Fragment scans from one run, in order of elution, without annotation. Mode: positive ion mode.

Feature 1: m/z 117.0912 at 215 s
- 117.091:100
- 115.065:56

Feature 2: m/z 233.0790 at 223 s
- 233.078:100
- 217.105:7
- 213.090:7
- 212.085:6
- 210.108:5
- 206.066:6
- 187.096:4
- 185.156:6
- 185.089:4
- 185.049:11
- 180.066:5
- 179.055:8
- 179.013:5
- 174.088:4
- 174.049:6
- 170.083:6
- 160.995:10
- 159.118:6
- 149.012:4
- 147.098:5
- 145.102:4
- 143.105:6
- 139.115:11
- 135.052:5
- 111.085:7
- 109.099:6
- 109.068:8
- 107.083:6
- 107.047:5
- 105.031:5
- 97.068:5
- 97.027:6
- 94.025:6
- 84.961:8
- 84.082:4
- 81.073:5

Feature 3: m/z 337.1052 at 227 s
- 337.107:100
- 335.265:7
- 335.220:7
- 335.181:5
- 320.262:3
- 319.232:3
- 313.102:3
- 295.678:3
- 287.187:3
- 283.095:3
- 275.211:3
- 265.155:3
- 227.141:3
- 223.122:4
- 222.078:8
- 195.124:4
- 181.064:4
- 176.071:7
- 169.095:5
- 164.164:4
- 154.110:3
- 146.101:3
- 145.104:4
- 141.072:3
- 135.119:6
- 133.098:5
- 130.066:15
- 129.069:5
- 124.084:3
- 119.084:6
- 107.018:3
- 105.033:5
- 98.973:4
- 93.071:10
- 83.087:6
- 83.050:5

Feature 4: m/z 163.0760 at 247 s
- 163.074:87
- 146.074:8
- 141.046:8
- 133.974:6
- 121.970:4
- 107.048:7
- 106.037:12
- 105.069:7
- 105.033:100
- 102.074:7
- 93.074:5
- 87.043:5
- 83.048:6
- 79.051:5

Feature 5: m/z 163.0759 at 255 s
- 163.077:100
- 135.079:5
- 124.993:5
- 124.027:9
- 122.016:6
- 119.088:7
- 119.005:6
- 116.070:3
- 109.062:9
- 105.033:81
- 101.091:4
- 95.084:5
- 95.051:8
- 86.060:6

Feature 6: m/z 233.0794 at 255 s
- 233.081:100
- 224.074:2
- 220.130:3
- 215.150:2
- 215.024:3
- 211.100:2
- 206.122:4
- 201.038:3
- 197.162:3
- 197.129:3
- 194.934:4
- 187.137:2
- 186.099:3
- 185.089:2
- 181.036:3
- 171.050:3
- 163.072:3
- 161.134:2
- 161.088:3
- 160.993:3
- 160.096:3
- 159.086:4
- 157.073:4
- 155.104:3
- 149.022:3
- 147.114:2
- 144.076:2
- 133.969:3
- 132.033:3
- 125.985:3
- 121.955:3
- 120.080:3
- 119.048:2
- 115.009:3
- 105.036:2
- 83.050:4

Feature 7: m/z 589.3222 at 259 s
- 589.317:19
- 587.406:27
- 587.348:20
- 586.338:21
- 572.310:16
- 571.391:18
- 571.315:30
- 554.310:20
- 553.303:41
- 535.295:28
- 415.236:48
- 402.218:21
- 401.215:100
- 398.223:18
- 397.315:18
- 397.226:19
- 383.208:56
- 379.302:16
- 245.140:33
- 229.143:15
- 228.132:30
- 227.127:84
- 213.111:29
- 189.114:16
- 180.104:26
- 171.103:43
- 153.092:20
- 151.065:17
- 139.072:14
- 131.090:15
- 126.102:15
- 125.097:54
- 121.101:15
- 119.085:30
- 97.100:33
- 83.085:29

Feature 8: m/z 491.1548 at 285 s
- 475.111:4
- 371.083:2
- 336.097:2
- 335.100:7
- 334.097:100
- 215.023:5
- 197.013:7
- 179.002:7
- 160.991:6
- 149.060:18
- 106.038:3
- 105.033:21

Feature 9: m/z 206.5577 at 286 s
- 204.055:10
- 200.982:11
- 197.013:11
- 195.050:9
- 184.089:15
- 183.025:7
- 181.975:8
- 181.019:12
- 179.001:49
- 170.107:10
- 162.092:11
- 160.990:19
- 151.121:21
- 149.106:12
- 145.073:9
- 136.064:7
- 135.085:15
- 131.962:5
- 128.956:8
- 116.986:11
- 109.079:6
- 106.037:7
- 105.033:100
- 94.060:10
- 81.034:8
- 77.042:10

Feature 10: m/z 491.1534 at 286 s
- 489.283:4
- 337.103:3
- 336.096:3
- 334.095:100
- 332.142:3
- 331.131:3
- 287.179:2
- 285.083:2
- 273.195:4
- 260.197:2
- 227.124:4
- 215.023:8
- 197.012:16
- 195.111:3
- 184.105:2
- 179.103:2
- 179.003:8
- 171.117:4
- 167.104:2
- 161.138:2
- 160.991:4
- 151.075:2
- 150.062:3
- 149.062:15
- 145.056:2
- 132.989:3
- 126.100:2
- 122.059:2
- 111.072:2
- 109.100:2
- 105.033:18
- 102.970:4
- 91.055:2
- 85.028:7
- 84.987:3
- 74.969:2

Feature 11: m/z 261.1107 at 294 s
- 261.112:100
- 248.141:3
- 239.166:10
- 237.998:5
- 221.067:9
- 217.194:6
- 212.986:4
- 201.040:7
- 200.196:2
- 193.103:9
- 181.121:6
- 176.102:6
- 169.173:3
- 167.010:8
- 153.094:8
- 143.081:6
- 136.077:9
- 135.085:7
- 105.072:8
- 105.033:13
- 84.958:6
- 81.068:5
- 79.053:7

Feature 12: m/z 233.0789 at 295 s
- 233.081:100
- 220.962:5
- 220.129:7
- 215.134:5
- 214.052:11
- 210.978:8
- 200.104:7
- 200.088:9
- 191.048:7
- 179.003:15
- 174.991:5
- 171.074:11
- 147.946:6
- 147.115:7
- 110.105:6
- 107.047:4
- 105.035:12
- 98.973:6
- 84.959:5

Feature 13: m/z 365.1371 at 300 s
- 365.138:100
- 363.254:13
- 363.212:5
- 347.262:6
- 330.188:5
- 319.075:5
- 317.175:6
- 313.138:9
- 297.122:5
- 279.103:5
- 270.108:6
- 248.978:5
- 246.128:6
- 245.162:8
- 245.063:7
- 243.102:12
- 243.025:7
- 238.112:5
- 220.111:7
- 210.992:5
- 189.129:5
- 184.949:5
- 184.077:6
- 171.038:5
- 160.071:5
- 158.062:6
- 153.010:6
- 149.092:5
- 149.058:5
- 144.966:5
- 138.137:6
- 137.097:7
- 122.095:6
- 120.080:5
- 119.085:5
- 108.081:6

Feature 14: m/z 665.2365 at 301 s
- 663.338:4
- 662.421:2
- 661.352:2
- 401.210:2
- 398.248:3
- 363.219:2
- 352.123:15
- 351.121:100
- 339.110:3
- 338.109:13
- 337.105:65
- 243.139:2
- 188.104:3
- 177.113:3
- 166.092:4
- 133.085:6
- 89.060:9
- 81.071:3

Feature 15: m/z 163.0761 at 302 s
- 163.074:100
- 148.082:3
- 130.995:7
- 125.987:5
- 121.064:8
- 119.048:90
- 113.965:5
- 107.059:7
- 105.033:48
- 101.020:2
- 91.055:21
- 83.954:8
- 77.040:6

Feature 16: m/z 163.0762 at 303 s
- 163.080:100
- 132.964:5
- 122.082:9
- 119.051:16
- 105.035:91
- 100.992:8
- 91.056:9
- 81.072:8

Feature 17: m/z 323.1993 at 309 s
- 323.195:5
- 321.241:4
- 321.210:4
- 267.140:8
- 251.081:2
- 243.175:2
- 219.105:2
- 211.074:34
- 207.142:2
- 193.060:7
- 165.069:2
- 155.012:20
- 149.058:3
- 147.127:2
- 138.004:3
- 137.000:100
- 135.122:2
- 109.004:11
- 98.985:3

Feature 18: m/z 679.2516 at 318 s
- 367.144:2
- 366.141:9
- 365.137:49
- 339.109:3
- 338.108:17
- 337.106:100
- 335.219:3
- 227.128:2
- 163.077:3
- 150.064:2

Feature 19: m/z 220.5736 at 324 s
- 219.024:5
- 215.021:28
- 209.067:4
- 205.976:5
- 203.110:4
- 200.985:6
- 198.017:5
- 197.015:23
- 193.030:4
- 191.007:4
- 189.014:4
- 184.973:4
- 182.972:4
- 179.002:12
- 177.955:6
- 164.993:3
- 163.075:14
- 162.099:4
- 161.094:4
- 160.992:8
- 154.976:4
- 147.982:6
- 146.999:3
- 131.084:6
- 128.965:6
- 125.001:4
- 119.050:4
- 113.953:4
- 106.892:3
- 106.037:16
- 105.034:100
- 95.049:6
- 92.027:5
- 90.947:3
- 81.034:3
- 80.027:4

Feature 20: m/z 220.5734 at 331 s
- 219.015:5
- 215.026:25
- 210.006:4
- 208.004:3
- 203.141:3
- 202.008:5
- 201.002:4
- 200.860:3
- 197.013:26
- 196.952:4
- 191.004:4
- 180.987:3
- 180.008:2
- 179.004:15
- 173.116:6
- 167.034:6
- 165.014:4
- 163.075:22
- 161.996:5
- 160.992:17
- 151.086:5
- 150.989:4
- 119.010:4
- 117.000:3
- 108.976:5
- 106.036:19
- 105.034:100
- 95.082:5
- 81.065:4
- 77.039:4

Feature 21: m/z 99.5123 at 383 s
- 97.008:100
- 92.946:17
- 88.004:73
- 83.994:19
- 83.083:12

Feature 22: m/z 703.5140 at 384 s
- 685.513:3
- 365.139:12
- 364.256:19
- 363.252:100
- 133.083:4
- 89.060:2

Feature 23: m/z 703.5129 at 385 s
- 701.407:3
- 366.126:3
- 365.137:11
- 364.256:19
- 363.252:100
- 361.231:2
- 322.226:2
- 177.116:2
- 133.092:3
- 105.073:2
- 97.101:2
- 89.058:4

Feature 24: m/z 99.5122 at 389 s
- 98.007:21
- 97.009:100
- 88.002:10
- 79.998:12

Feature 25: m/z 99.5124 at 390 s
- 98.007:11
- 97.009:100
- 96.985:8
- 92.946:13
- 88.022:11
- 88.006:27
- 82.995:15
- 80.996:10
- 78.995:11
- 78.100:12

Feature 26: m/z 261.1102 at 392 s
- 261.112:100
- 245.226:14
- 244.210:8
- 231.906:8
- 209.042:6
- 201.867:12
- 201.025:7
- 198.039:10
- 191.147:6
- 189.162:11
- 183.100:8
- 177.162:11
- 177.132:10
- 163.146:20
- 161.118:7
- 158.995:12
- 147.119:11
- 147.049:5
- 129.001:3
- 120.088:9
- 119.083:10
- 118.968:7
- 113.947:9
- 109.100:8
- 109.066:4
- 98.974:9
- 97.063:10
- 84.955:4
- 84.937:10

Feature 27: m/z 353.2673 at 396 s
- 353.269:100
- 351.202:12
- 351.066:9
- 332.304:13
- 331.300:18
- 329.166:20
- 311.275:14
- 296.200:15
- 285.029:8
- 269.117:8
- 266.017:9
- 259.085:9
- 242.058:8
- 230.159:11
- 215.018:11
- 201.002:10
- 199.005:12
- 187.023:8
- 186.997:8
- 181.062:10
- 167.051:11
- 155.060:11
- 153.022:8
- 150.019:8
- 142.979:11
- 141.986:7
- 134.996:8
- 133.993:12
- 125.132:8
- 116.022:7
- 115.048:8
- 113.028:8
- 105.039:16
- 94.038:9
- 86.935:8
- 85.068:12

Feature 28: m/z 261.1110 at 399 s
- 261.108:100
- 258.868:6
- 256.897:11
- 253.037:6
- 238.883:9
- 229.910:9
- 222.142:9
- 219.085:10
- 218.949:10
- 188.998:8
- 184.987:7
- 178.994:7
- 169.084:9
- 160.972:8
- 149.951:5
- 143.001:8
- 121.101:12
- 115.962:8
- 105.067:9
- 103.065:12

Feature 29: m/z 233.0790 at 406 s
- 233.079:100
- 197.927:11
- 189.997:18
- 188.005:7
- 179.103:11
- 133.971:10

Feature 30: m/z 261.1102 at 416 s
- 261.112:100
- 239.018:7
- 210.880:18
- 208.005:10
- 205.196:11
- 202.873:8
- 189.998:12
- 165.170:15
- 137.096:8
- 132.966:9
- 123.116:15
- 116.974:8
- 98.076:7

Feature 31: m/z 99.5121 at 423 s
- 97.034:11
- 97.010:100
- 94.030:6
- 88.004:65
- 84.932:7
- 79.999:9
- 78.999:10

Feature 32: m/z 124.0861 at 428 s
- 124.087:100
- 119.960:8
- 116.973:37
- 115.964:21
- 80.048:8
- 78.994:8

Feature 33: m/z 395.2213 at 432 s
- 372.218:12
- 369.197:28
- 368.187:14
- 367.202:100
- 351.188:34
- 350.195:12
- 349.189:96
- 333.820:13
- 333.174:23
- 331.175:38
- 315.167:18
- 313.167:36
- 210.087:13
- 191.020:19
- 191.002:17
- 189.005:25
- 187.021:13
- 185.011:12
- 184.984:16
- 176.986:17
- 174.992:40
- 173.013:31
- 170.995:34
- 157.011:13
- 152.996:16
- 147.119:18
- 145.015:18
- 140.993:18
- 140.000:13
- 132.995:16
- 131.000:25
- 128.984:13
- 126.983:17
- 119.088:16
- 118.970:16
- 116.973:32

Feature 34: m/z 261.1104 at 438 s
- 261.110:100
- 251.913:9
- 243.900:7
- 235.883:14
- 233.045:7
- 226.983:8
- 220.868:10
- 210.883:12
- 200.867:12
- 200.123:8
- 143.966:5
- 143.003:8
- 135.114:7
- 118.965:10
- 115.964:6
- 111.115:10

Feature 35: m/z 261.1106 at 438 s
- 261.113:100
- 251.910:9
- 233.903:5
- 230.892:7
- 219.117:5
- 209.116:6
- 193.193:5
- 163.008:4
- 161.068:8
- 120.082:5
- 118.965:4
- 116.894:5
- 116.074:6
- 109.105:9
- 105.035:4
- 96.938:6

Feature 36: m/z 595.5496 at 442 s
- 595.546:100
- 577.536:14
- 518.098:6
- 443.339:5
- 379.969:6
- 371.971:6
- 344.857:7
- 336.785:5
- 327.158:5
- 267.174:5
- 250.143:6
- 209.013:11
- 206.855:5
- 193.082:5
- 189.164:5
- 181.087:5
- 177.085:5
- 165.082:5
- 160.098:5
- 158.992:11
- 157.087:6
- 143.111:7
- 141.109:5
- 139.112:7
- 133.087:5
- 125.102:6
- 123.042:5
- 117.074:9
- 117.028:6
- 115.042:6
- 113.079:11
- 109.068:5
- 101.040:10
- 99.080:5
- 99.062:7
- 97.104:9

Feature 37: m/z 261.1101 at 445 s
- 261.113:100
- 243.874:11
- 239.878:9
- 235.896:13
- 235.170:11
- 233.903:6
- 228.897:6
- 222.862:8
- 216.990:10
- 213.863:8
- 210.903:11
- 210.888:10
- 206.862:9
- 202.854:10
- 176.038:6
- 174.092:4
- 168.994:10
- 155.107:8
- 141.050:10
- 129.070:7
- 86.943:11

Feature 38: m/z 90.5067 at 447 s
- 89.002:18
- 88.503:21
- 88.005:100
- 86.506:27
- 79.000:25

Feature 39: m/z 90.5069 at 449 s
- 88.322:10
- 88.003:100
- 83.996:41
- 78.995:19

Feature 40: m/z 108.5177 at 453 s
- 107.016:10
- 106.016:23
- 98.012:52
- 97.010:100
- 92.972:9
- 89.000:20
- 88.001:39
- 80.940:14

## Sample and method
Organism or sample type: Homo sapiens
MS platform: maXis
Sample: extract: 90% ethanol; cesarean delivery: No; treatment: antibiotic use: <6 months; clinical group: rotavirus vaccine non-responder; material: stool
Project: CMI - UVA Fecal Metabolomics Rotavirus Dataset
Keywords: CMI, GNPS, Fecal, Metabolomics
